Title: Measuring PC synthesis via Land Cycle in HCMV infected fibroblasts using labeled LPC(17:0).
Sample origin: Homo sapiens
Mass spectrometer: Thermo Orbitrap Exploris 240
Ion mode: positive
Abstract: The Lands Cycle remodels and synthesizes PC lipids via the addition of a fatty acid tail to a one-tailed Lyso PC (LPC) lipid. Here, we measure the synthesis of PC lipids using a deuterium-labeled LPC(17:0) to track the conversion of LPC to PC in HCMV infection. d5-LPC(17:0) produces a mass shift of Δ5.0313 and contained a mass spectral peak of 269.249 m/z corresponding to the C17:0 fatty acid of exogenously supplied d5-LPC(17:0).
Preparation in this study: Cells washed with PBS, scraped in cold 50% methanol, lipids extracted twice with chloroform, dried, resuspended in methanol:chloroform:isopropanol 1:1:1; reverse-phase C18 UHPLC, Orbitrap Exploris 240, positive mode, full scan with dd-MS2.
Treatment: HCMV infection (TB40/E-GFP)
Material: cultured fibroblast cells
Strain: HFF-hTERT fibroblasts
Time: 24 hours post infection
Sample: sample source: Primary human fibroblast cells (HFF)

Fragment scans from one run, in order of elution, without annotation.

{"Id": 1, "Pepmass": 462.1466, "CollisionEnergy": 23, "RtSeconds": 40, "mz_values": [227.752,228.128,234.070,428.423], "intensity_values": [911,898,999,949]}

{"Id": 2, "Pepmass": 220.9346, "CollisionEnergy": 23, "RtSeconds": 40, "mz_values": [54.423,69.679,86.706,90.977,110.666,111.749,144.998], "intensity_values": [264,260,293,999,273,237,251]}

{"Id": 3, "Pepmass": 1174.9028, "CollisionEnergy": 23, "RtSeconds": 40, "mz_values": [202.065,379.078,603.062,713.587], "intensity_values": [999,497,588,500]}

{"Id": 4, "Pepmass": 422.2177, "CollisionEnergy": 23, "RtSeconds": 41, "mz_values": [53.972,104.973,106.084,130.885,346.341], "intensity_values": [999,776,872,884,943]}

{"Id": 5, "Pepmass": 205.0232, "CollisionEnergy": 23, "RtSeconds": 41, "mz_values": [83.891,88.978,103.030,193.135,205.023], "intensity_values": [88,94,91,87,999]}

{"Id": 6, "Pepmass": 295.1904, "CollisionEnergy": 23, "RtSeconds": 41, "mz_values": [75.887,78.011,143.035,164.198,199.180,295.187], "intensity_values": [744,787,821,999,778,895]}

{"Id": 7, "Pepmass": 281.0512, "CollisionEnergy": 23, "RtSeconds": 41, "mz_values": [59.019,83.951,101.945,134.139,143.943,151.919,202.066,281.052], "intensity_values": [328,361,358,348,332,300,546,999]}

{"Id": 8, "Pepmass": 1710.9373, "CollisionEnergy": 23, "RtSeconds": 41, "mz_values": [163.426,188.069,251.237,303.141,304.914,350.275,430.746,551.947,643.595,889.945,914.934,1290.052], "intensity_values": [806,754,878,717,718,950,726,805,783,739,798,999]}

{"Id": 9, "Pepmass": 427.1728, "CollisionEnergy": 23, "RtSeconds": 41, "mz_values": [114.055,202.066,316.699,427.172], "intensity_values": [192,350,202,999]}

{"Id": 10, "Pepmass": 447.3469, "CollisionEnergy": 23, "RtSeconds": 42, "mz_values": [149.884,153.982,429.147,431.908], "intensity_values": [931,999,935,979]}

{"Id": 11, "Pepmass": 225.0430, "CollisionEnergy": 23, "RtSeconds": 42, "mz_values": [67.051,203.085,225.042], "intensity_values": [199,999,931]}

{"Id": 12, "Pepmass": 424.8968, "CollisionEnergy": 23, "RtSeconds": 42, "mz_values": [57.002,263.235,365.195], "intensity_values": [984,800,999]}

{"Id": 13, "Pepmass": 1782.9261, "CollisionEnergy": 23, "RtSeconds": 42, "mz_values": [170.787,247.515,278.713,380.959,511.073,521.903,547.464,561.864,600.803,636.462,1208.277], "intensity_values": [919,868,868,999,887,963,983,799,892,882,912]}

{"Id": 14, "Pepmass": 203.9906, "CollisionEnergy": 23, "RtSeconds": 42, "mz_values": [50.458,56.774,69.256,89.339,94.449,114.996,152.342,203.990], "intensity_values": [131,135,143,155,134,139,162,999]}

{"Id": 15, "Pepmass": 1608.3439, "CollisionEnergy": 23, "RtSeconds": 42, "mz_values": [177.909,256.170,264.447,270.814,349.854,453.508,1222.802,1378.573], "intensity_values": [767,749,913,999,779,728,900,870]}

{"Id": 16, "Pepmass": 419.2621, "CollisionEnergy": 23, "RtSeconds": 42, "mz_values": [82.881,99.114,101.918,124.936,179.084,237.145,366.816,406.459], "intensity_values": [903,912,999,887,878,926,988,852]}

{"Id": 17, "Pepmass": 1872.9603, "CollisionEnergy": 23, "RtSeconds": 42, "mz_values": [200.939,232.247,287.555,361.221,523.745,782.935,803.477,1007.847], "intensity_values": [858,846,934,817,926,762,999,963]}

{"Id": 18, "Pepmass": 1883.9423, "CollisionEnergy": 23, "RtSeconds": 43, "mz_values": [154.696,182.606,409.503,548.936,683.138,687.141,767.630,1299.608], "intensity_values": [866,769,839,878,700,812,831,999]}

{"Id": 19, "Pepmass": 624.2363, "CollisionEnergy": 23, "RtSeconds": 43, "mz_values": [94.911,111.969,167.890,191.079,218.186,251.775,386.435,508.464], "intensity_values": [804,829,834,842,915,859,857,999]}

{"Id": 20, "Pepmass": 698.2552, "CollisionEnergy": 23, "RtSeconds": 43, "mz_values": [78.918,86.937,113.005,207.963,308.751,553.976], "intensity_values": [994,999,850,963,821,956]}

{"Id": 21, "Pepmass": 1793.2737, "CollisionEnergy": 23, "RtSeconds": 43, "mz_values": [229.923,248.325,248.589,274.952,772.307,774.183,868.100,1308.549], "intensity_values": [783,871,859,847,986,861,999,931]}

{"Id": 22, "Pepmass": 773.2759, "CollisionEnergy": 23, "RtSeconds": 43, "mz_values": [94.262,149.005,156.178,166.704,204.278,242.514,288.715], "intensity_values": [825,815,999,792,874,826,881]}

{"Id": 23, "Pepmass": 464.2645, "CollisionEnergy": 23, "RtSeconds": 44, "mz_values": [56.956,137.834,239.138,271.019,321.952,369.949,455.960], "intensity_values": [933,778,889,980,908,910,999]}

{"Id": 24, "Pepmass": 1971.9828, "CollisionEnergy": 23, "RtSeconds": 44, "mz_values": [159.343,198.611,213.780,237.217,262.148,285.511,411.441,415.156,519.480,1277.507], "intensity_values": [816,852,772,999,803,924,872,812,899,803]}

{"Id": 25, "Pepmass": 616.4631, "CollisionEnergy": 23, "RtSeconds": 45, "mz_values": [74.046,175.863,211.950,227.068,257.276,322.276,325.019,326.793,431.030], "intensity_values": [999,961,820,890,812,823,976,879,874]}

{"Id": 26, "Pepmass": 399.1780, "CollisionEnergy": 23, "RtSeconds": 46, "mz_values": [80.992,128.152,345.136,399.178], "intensity_values": [25,25,27,999]}

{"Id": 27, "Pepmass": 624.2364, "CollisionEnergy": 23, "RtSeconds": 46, "mz_values": [202.066,203.085,284.818,475.153,489.359], "intensity_values": [324,999,207,237,179]}

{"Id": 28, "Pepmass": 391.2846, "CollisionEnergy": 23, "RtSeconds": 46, "mz_values": [54.572,76.283,82.551,88.978,122.430,202.066], "intensity_values": [533,560,520,615,554,999]}

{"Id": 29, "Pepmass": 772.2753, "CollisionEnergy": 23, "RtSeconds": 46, "mz_values": [87.055,177.795,274.037,414.045], "intensity_values": [980,799,999,885]}

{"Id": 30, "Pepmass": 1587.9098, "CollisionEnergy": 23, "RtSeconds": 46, "mz_values": [227.348,245.242,263.483,268.825,453.286,847.917,1090.144,1197.427,1492.750], "intensity_values": [825,720,739,999,869,809,877,886,805]}

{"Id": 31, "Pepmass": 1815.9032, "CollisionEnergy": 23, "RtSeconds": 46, "mz_values": [178.231,193.976,326.688,513.517,702.726,727.221,767.936,910.293], "intensity_values": [736,728,796,773,719,821,737,999]}

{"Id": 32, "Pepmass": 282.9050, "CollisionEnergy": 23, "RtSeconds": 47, "mz_values": [128.960,221.216], "intensity_values": [897,999]}

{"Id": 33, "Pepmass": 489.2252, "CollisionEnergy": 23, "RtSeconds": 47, "mz_values": [86.979,203.946,243.289,489.225], "intensity_values": [80,73,83,999]}

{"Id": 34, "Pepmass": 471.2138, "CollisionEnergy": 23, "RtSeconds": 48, "mz_values": [78.052,96.100,260.710,352.262,413.801,423.727,471.215], "intensity_values": [209,228,255,197,212,209,999]}

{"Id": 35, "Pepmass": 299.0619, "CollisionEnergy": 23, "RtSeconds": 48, "mz_values": [50.394,66.496,94.022,118.028,122.222,237.360], "intensity_values": [868,958,957,989,999,956]}

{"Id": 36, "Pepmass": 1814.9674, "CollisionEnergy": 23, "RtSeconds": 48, "mz_values": [303.434,311.683,348.361,794.622,849.891,942.613,950.838,1172.046], "intensity_values": [999,941,878,886,922,996,963,922]}

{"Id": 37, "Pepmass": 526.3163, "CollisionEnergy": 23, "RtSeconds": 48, "mz_values": [81.114,99.042,110.123,164.180,422.200,480.089,523.604], "intensity_values": [847,791,818,788,999,791,859]}

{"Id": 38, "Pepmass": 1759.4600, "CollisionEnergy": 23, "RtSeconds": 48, "mz_values": [155.094,187.075,253.971,308.265,380.077,405.081,484.770,555.503,576.493,710.050,846.736,1322.235,1651.948], "intensity_values": [879,999,834,901,816,779,748,819,773,798,881,945,974]}

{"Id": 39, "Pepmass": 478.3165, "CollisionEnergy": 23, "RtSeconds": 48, "mz_values": [103.868,231.083,240.952,272.812,284.153,435.844], "intensity_values": [758,788,760,999,938,779]}

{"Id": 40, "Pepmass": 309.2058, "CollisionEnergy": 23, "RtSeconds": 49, "mz_values": [103.992,224.829], "intensity_values": [965,999]}
